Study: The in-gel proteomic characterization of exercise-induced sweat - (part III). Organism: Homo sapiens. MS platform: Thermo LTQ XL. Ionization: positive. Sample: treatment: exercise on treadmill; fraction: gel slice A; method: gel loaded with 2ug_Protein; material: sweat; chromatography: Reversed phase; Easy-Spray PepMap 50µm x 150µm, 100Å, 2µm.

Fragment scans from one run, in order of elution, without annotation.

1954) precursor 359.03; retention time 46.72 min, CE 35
268.03 | 5 / 269.08 | 10 / 269.97 | 12 / 271.14 | 6 / 286.93 | 5 / 314.96 | 5 / 327.03 | 8 / 340.93 | 100 / 341.92 | 6 / 358.84 | 7

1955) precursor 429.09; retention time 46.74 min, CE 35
318.85 | 3 / 341.11 | 100 / 358.64 | 10 / 410.15 | 3 / 411.02 | 7

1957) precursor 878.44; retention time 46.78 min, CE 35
664.47 | 13 / 748.35 | 10 / 761.45 | 13 / 763.56 | 10 / 765.53 | 49 / 833.48 | 14 / 843.69 | 12 / 850.40 | 53 / 860.29 | 92 / 861.39 | 100

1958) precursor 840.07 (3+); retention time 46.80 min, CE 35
758.61 | 34 / 764.24 | 24 / 785.52 | 49 / 796.79 | 100 / 822.12 | 28 / 1030.37 | 40 / 1065.85 | 35 / 1140.54 | 28 / 1146.06 | 36 / 1194.33 | 40

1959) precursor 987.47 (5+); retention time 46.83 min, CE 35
911.15 | 16 / 932.38 | 100 / 933.06 | 19 / 967.83 | 27 / 1080.45 | 57 / 1113.18 | 18 / 1207.60 | 24 / 1236.92 | 22 / 1242.57 | 78 / 1243.31 | 78

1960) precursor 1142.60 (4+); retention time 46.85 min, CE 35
932.60 | 44 / 951.30 | 73 / 1075.81 | 44 / 1201.55 | 74 / 1202.64 | 49 / 1213.49 | 44 / 1259.25 | 44 / 1338.47 | 42 / 1437.44 | 100 / 1438.35 | 86

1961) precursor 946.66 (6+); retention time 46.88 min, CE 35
872.35 | 30 / 886.84 | 24 / 911.13 | 31 / 915.85 | 29 / 925.26 | 25 / 927.93 | 49 / 928.95 | 100 / 932.08 | 55 / 1144.67 | 38 / 1406.76 | 23

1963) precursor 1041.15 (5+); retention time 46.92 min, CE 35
987.70 | 38 / 1001.23 | 37 / 1023.02 | 50 / 1024.61 | 100 / 1028.20 | 43 / 1157.95 | 44 / 1196.69 | 94 / 1200.57 | 73 / 1201.40 | 40 / 1205.13 | 100

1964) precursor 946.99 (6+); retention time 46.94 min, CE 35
916.30 | 81 / 924.52 | 72 / 927.06 | 88 / 928.56 | 100 / 929.40 | 72 / 932.98 | 96 / 967.18 | 81 / 1085.44 | 88 / 1125.68 | 93 / 1153.77 | 75

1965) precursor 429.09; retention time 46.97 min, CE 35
319.00 | 5 / 341.05 | 100 / 357.31 | 2 / 358.64 | 10 / 383.06 | 2 / 410.38 | 5 / 411.10 | 11

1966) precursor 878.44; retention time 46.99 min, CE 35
664.48 | 11 / 763.44 | 12 / 764.76 | 10 / 765.52 | 40 / 833.49 | 17 / 843.27 | 12 / 850.49 | 71 / 859.65 | 21 / 860.43 | 90 / 861.41 | 100

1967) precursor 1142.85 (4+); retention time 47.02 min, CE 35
932.59 | 53 / 1125.51 | 33 / 1127.11 | 44 / 1130.07 | 37 / 1201.16 | 33 / 1201.99 | 64 / 1213.15 | 64 / 1428.99 | 33 / 1437.50 | 100 / 1438.53 | 77
